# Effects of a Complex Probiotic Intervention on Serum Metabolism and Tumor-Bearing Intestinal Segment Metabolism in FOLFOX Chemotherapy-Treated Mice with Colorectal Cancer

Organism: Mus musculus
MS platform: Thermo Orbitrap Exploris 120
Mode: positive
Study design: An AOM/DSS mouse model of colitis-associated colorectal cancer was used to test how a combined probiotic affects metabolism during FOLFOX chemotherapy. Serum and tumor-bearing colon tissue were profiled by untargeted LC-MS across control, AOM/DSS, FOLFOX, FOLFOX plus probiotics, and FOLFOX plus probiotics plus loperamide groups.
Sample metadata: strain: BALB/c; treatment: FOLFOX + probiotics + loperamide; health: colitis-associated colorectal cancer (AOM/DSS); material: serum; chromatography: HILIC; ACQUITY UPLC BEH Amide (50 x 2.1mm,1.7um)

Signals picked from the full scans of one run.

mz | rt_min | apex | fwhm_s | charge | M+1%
506.361 | 1.83 | 2.3e6 | 5 | 1 | 27
1049.742 | 1.83 | 2.0e6 | 4 | - | -
673.526 | 1.83 | 1.9e6 | 6 | 1 | 41
661.528 | 1.83 | 1.8e6 | 5 | - | -
342.264 | 1.83 | 1.6e6 | 5 | - | -
181.028 | 1.83 | 1.4e6 | 13 | - | -
1131.824 | 1.83 | 1.2e6 | 3 | - | -
584.310 | 1.83 | 1.0e6 | 3 | - | -
827.662 | 1.83 | 7.8e5 | 11 | - | -
118.410 | 1.83 | 7.1e5 | 3 | - | -
564.326 | 1.83 | 7.0e5 | 3 | - | -
632.464 | 1.83 | 6.6e5 | 5 | - | -
630.445 | 1.83 | 6.5e5 | 5 | - | -
113.071 | 1.83 | 5.8e5 | 12 | - | -
116.191 | 1.83 | 5.8e5 | 3 | - | -
118.522 | 1.83 | 4.3e5 | 3 | - | -
118.746 | 1.83 | 4.1e5 | 3 | - | -
131.094 | 1.83 | 4.0e5 | 4 | - | -
831.694 | 1.84 | 3.2e6 | 6 | 1 | 45
140.002 | 1.84 | 2.3e6 | 10 | - | -
829.678 | 1.84 | 2.2e6 | 7 | 1 | 62
115.968 | 1.84 | 2.0e6 | 3 | - | -
1127.798 | 1.84 | 1.6e6 | 3 | 1 | 53
158.012 | 1.84 | 1.0e6 | 12 | - | -
604.433 | 1.84 | 8.7e5 | 4 | - | -
1003.709 | 1.84 | 7.7e5 | 4 | - | -
174.149 | 1.84 | 7.5e5 | 4 | - | -
817.680 | 1.84 | 7.2e5 | 3 | - | -
464.335 | 1.84 | 5.5e5 | 3 | - | -
85.076 | 1.84 | 4.9e5 | 13 | - | -
454.291 | 1.84 | 4.3e5 | 3 | - | -
130.588 | 1.84 | 3.9e5 | 3 | - | -
502.327 | 1.85 | 2.9e6 | 5 | - | -
999.680 | 1.85 | 2.5e6 | 3 | 1 | 58
115.743 | 1.85 | 2.1e6 | 3 | - | -
1103.793 | 1.85 | 9.4e5 | 2 | - | -
70.065 | 1.85 | 9.0e5 | 14 | - | -
86.096 | 1.85 | 7.6e5 | 5 | - | -
98.975 | 1.85 | 4.3e5 | 11 | - | -
130.337 | 1.85 | 4.3e5 | 4 | - | -
1061.657 | 1.86 | 3.0e6 | 5 | 1 | 83
1099.765 | 1.86 | 2.0e6 | 4 | 1 | 60
503.332 | 1.86 | 1.8e6 | 3 | - | -
184.077 | 1.86 | 1.3e6 | 5 | - | -
130.086 | 1.86 | 1.2e6 | 5 | - | -
1050.661 | 1.86 | 1.1e6 | 5 | 2 | 81
199.001 | 1.86 | 1.1e6 | 9 | - | -
530.325 | 1.86 | 8.2e5 | 4 | - | -
592.435 | 1.86 | 7.3e5 | 4 | - | -
1079.640 | 1.86 | 7.1e5 | 3 | - | -
987.676 | 1.86 | 6.9e5 | 5 | - | -
602.416 | 1.86 | 5.9e5 | 3 | - | -
790.996 | 1.86 | 5.3e5 | 3 | - | -
566.417 | 1.87 | 3.3e6 | 4 | - | -
1037.656 | 1.87 | 3.1e6 | 4 | 1 | 98
521.394 | 1.87 | 2.9e6 | 5 | - | -
115.631 | 1.87 | 2.8e6 | 4 | - | -
985.660 | 1.87 | 2.4e6 | 4 | - | -
723.430 | 1.87 | 2.0e6 | 3 | 1 | 49
1047.643 | 1.87 | 1.3e6 | 4 | 1 | 33
618.308 | 1.87 | 1.3e6 | 5 | - | -
983.645 | 1.87 | 1.3e6 | 5 | - | -
1027.665 | 1.87 | 1.3e6 | 3 | - | -
799.480 | 1.87 | 1.2e6 | 3 | - | -
961.660 | 1.87 | 1.2e6 | 4 | - | -
596.372 | 1.87 | 1.1e6 | 4 | - | -
600.399 | 1.87 | 1.1e6 | 4 | - | -
301.285 | 1.87 | 6.3e5 | 5 | - | -
279.647 | 1.87 | 5.9e5 | 3 | - | -
1013.654 | 1.88 | 3.2e6 | 3 | 1 | 66
112.965 | 1.88 | 2.9e6 | 3 | - | -
1021.629 | 1.88 | 2.4e6 | 4 | 1 | 69
594.486 | 1.88 | 1.8e6 | 4 | - | -
1045.628 | 1.88 | 1.5e6 | 4 | 1 | 74
578.393 | 1.88 | 1.5e6 | 4 | - | -
110.186 | 1.88 | 1.3e6 | 3 | - | -
745.587 | 1.88 | 1.3e6 | 4 | 1 | 44
165.051 | 1.88 | 9.9e5 | 9 | - | -
598.387 | 1.88 | 8.1e5 | 4 | - | -
127.031 | 1.88 | 7.2e5 | 3 | - | -
124.086 | 1.88 | 7.1e5 | 3 | - | -
592.471 | 1.89 | 2.5e6 | 4 | 1 | 28
118.186 | 1.89 | 2.0e6 | 3 | - | -
997.626 | 1.89 | 1.7e6 | 3 | 1 | 74
1119.732 | 1.89 | 1.6e6 | 3 | - | -
120.853 | 1.89 | 1.2e6 | 4 | - | -
118.298 | 1.89 | 1.2e6 | 4 | - | -
1085.655 | 1.89 | 8.7e5 | 7 | - | -
120.965 | 1.89 | 8.1e5 | 3 | - | -
1069.637 | 1.89 | 8.1e5 | 3 | - | -
110.298 | 1.89 | 7.2e5 | 3 | - | -
1077.689 | 1.89 | 5.1e5 | 3 | - | -
142.086 | 1.89 | 5.0e5 | 3 | - | -
124.084 | 1.89 | 4.0e5 | 3 | - | -
1105.720 | 1.90 | 2.6e6 | 3 | 1 | 65
560.370 | 1.90 | 2.1e6 | 3 | - | -
1117.720 | 1.90 | 1.6e6 | 3 | - | -
592.336 | 1.90 | 9.2e5 | 6 | - | -
1026.662 | 1.90 | 9.2e5 | 3 | - | -
1049.663 | 1.90 | 8.0e5 | 5 | - | -
279.159 | 1.90 | 7.3e5 | 5 | - | -
564.402 | 1.90 | 7.2e5 | 3 | - | -
566.456 | 1.92 | 2.7e6 | 3 | - | -
590.384 | 1.92 | 1.4e6 | 3 | - | -
1001.656 | 1.92 | 1.2e6 | 4 | - | -
721.582 | 1.93 | 3.4e6 | 4 | 1 | 51
118.634 | 1.93 | 3.4e6 | 3 | - | -
116.527 | 1.93 | 2.8e6 | 3 | - | -
116.191 | 1.93 | 2.8e6 | 2 | - | -
717.552 | 1.93 | 2.6e6 | 4 | 1 | 52
930.602 | 1.93 | 2.5e6 | 3 | - | -
118.746 | 1.93 | 1.8e6 | 3 | - | -
564.440 | 1.93 | 1.5e6 | 3 | - | -
932.618 | 1.93 | 1.1e6 | 3 | - | -
100.511 | 1.94 | 3.6e6 | 3 | - | -
1053.687 | 1.94 | 2.6e6 | 3 | 1 | 42
705.555 | 1.94 | 2.2e6 | 3 | 1 | 51
100.622 | 1.94 | 1.9e6 | 3 | - | -
131.094 | 1.94 | 1.5e6 | 4 | - | -
118.410 | 1.94 | 1.1e6 | 3 | - | -
910.549 | 1.94 | 9.7e5 | 3 | - | -
504.345 | 1.95 | 2.6e6 | 3 | - | -
534.355 | 1.95 | 1.3e6 | 4 | - | -
130.587 | 1.95 | 1.1e6 | 3 | - | -
130.590 | 1.95 | 7.4e5 | 3 | - | -
890.576 | 1.96 | 3.2e6 | 3 | - | -
116.079 | 1.96 | 3.1e6 | 3 | - | -
115.744 | 1.96 | 3.0e6 | 3 | - | -
113.301 | 1.96 | 2.2e6 | 3 | - | -
454.292 | 1.96 | 1.9e6 | 3 | - | -
113.413 | 1.96 | 1.2e6 | 5 | - | -
539.419 | 1.96 | 7.7e5 | 5 | - | -
859.531 | 1.97 | 3.2e6 | 3 | 1 | 49
124.084 | 1.97 | 1.4e6 | 3 | - | -
115.631 | 1.98 | 3.2e6 | 3 | - | -
113.076 | 1.98 | 2.3e6 | 4 | - | -
104.107 | 1.98 | 1.9e6 | 7 | - | -
130.086 | 1.98 | 1.7e6 | 4 | - | -
124.337 | 1.98 | 8.4e5 | 3 | - | -
605.550 | 1.99 | 2.6e6 | 3 | - | -
127.032 | 1.99 | 2.3e6 | 3 | - | -
124.086 | 1.99 | 2.0e6 | 3 | - | -
861.549 | 1.99 | 1.9e6 | 3 | - | -
1045.627 | 1.99 | 1.8e6 | 3 | - | -
110.409 | 2.00 | 2.4e6 | 3 | - | -
124.210 | 2.00 | 1.2e6 | 3 | - | -
97.844 | 2.00 | 1.0e6 | 3 | - | -
554.391 | 2.01 | 1.8e6 | 3 | - | -
442.350 | 2.01 | 1.6e6 | 3 | - | -
506.325 | 2.01 | 1.3e6 | 3 | - | -
515.314 | 2.01 | 1.0e6 | 3 | - | -
839.552 | 2.01 | 7.0e5 | 2 | - | -
504.307 | 2.03 | 3.6e6 | 3 | 1 | 23
516.305 | 2.03 | 1.8e6 | 3 | - | -
440.336 | 2.03 | 1.3e6 | 2 | - | -
532.281 | 2.03 | 1.2e6 | 3 | - | -
955.578 | 2.04 | 3.2e6 | 2 | - | -
949.623 | 2.04 | 2.8e6 | 2 | 1 | 57
492.309 | 2.04 | 2.1e6 | 3 | - | -
600.329 | 2.04 | 1.7e6 | 2 | - | -
812.543 | 2.04 | 1.4e6 | 4 | - | -
813.684 | 2.04 | 1.4e6 | 5 | 1 | 53
987.639 | 2.04 | 1.1e6 | 3 | - | -
704.576 | 2.04 | 1.1e6 | 4 | - | -
582.320 | 2.04 | 1.0e6 | 3 | - | -
574.316 | 2.04 | 8.9e5 | 3 | - | -
377.146 | 2.04 | 6.8e5 | 3 | - | -
460.282 | 2.04 | 6.2e5 | 3 | - | -
337.274 | 2.04 | 5.3e5 | 2 | - | -
810.600 | 2.04 | 5.1e5 | 9 | 1 | 51
149.023 | 2.04 | 3.5e5 | 36 | - | -
416.337 | 2.05 | 3.5e6 | 3 | 1 | 24
504.343 | 2.05 | 3.3e6 | 3 | 1 | 27
576.330 | 2.05 | 3.3e6 | 3 | 1 | 33
758.569 | 2.05 | 3.2e6 | 9 | 1 | 43
931.578 | 2.05 | 3.1e6 | 3 | - | -
414.322 | 2.05 | 3.0e6 | 3 | 1 | 33
540.366 | 2.05 | 3.0e6 | 3 | 1 | 32
516.249 | 2.05 | 2.7e6 | 3 | - | -
138.055 | 2.05 | 2.6e6 | 4 | - | -
490.291 | 2.05 | 1.9e6 | 3 | - | -
506.264 | 2.05 | 1.6e6 | 3 | - | -
569.342 | 2.05 | 1.1e6 | 3 | - | -
436.282 | 2.05 | 9.9e5 | 3 | - | -
562.326 | 2.05 | 9.8e5 | 4 | 1 | 27
313.273 | 2.05 | 7.1e5 | 2 | - | -
102.128 | 2.05 | 7.0e5 | 7 | - | -
466.294 | 2.05 | 5.6e5 | 3 | - | -
598.317 | 2.05 | 4.6e5 | 3 | - | -
279.159 | 2.05 | 4.0e5 | 34 | - | -
548.372 | 2.05 | 3.5e5 | 3 | - | -
811.669 | 2.05 | 3.2e5 | 3 | - | -
137.046 | 2.05 | 3.2e5 | 3 | - | -
808.513 | 2.05 | 2.9e5 | 3 | - | -
840.574 | 2.05 | 2.4e5 | 3 | - | -
174.103 | 2.06 | 1.9e6 | 6 | - | -
786.601 | 2.06 | 1.9e6 | 9 | 1 | 56
466.329 | 2.06 | 1.8e6 | 3 | 1 | 28
558.320 | 2.06 | 1.8e6 | 3 | 1 | 30
492.249 | 2.06 | 1.7e6 | 3 | 1 | 23
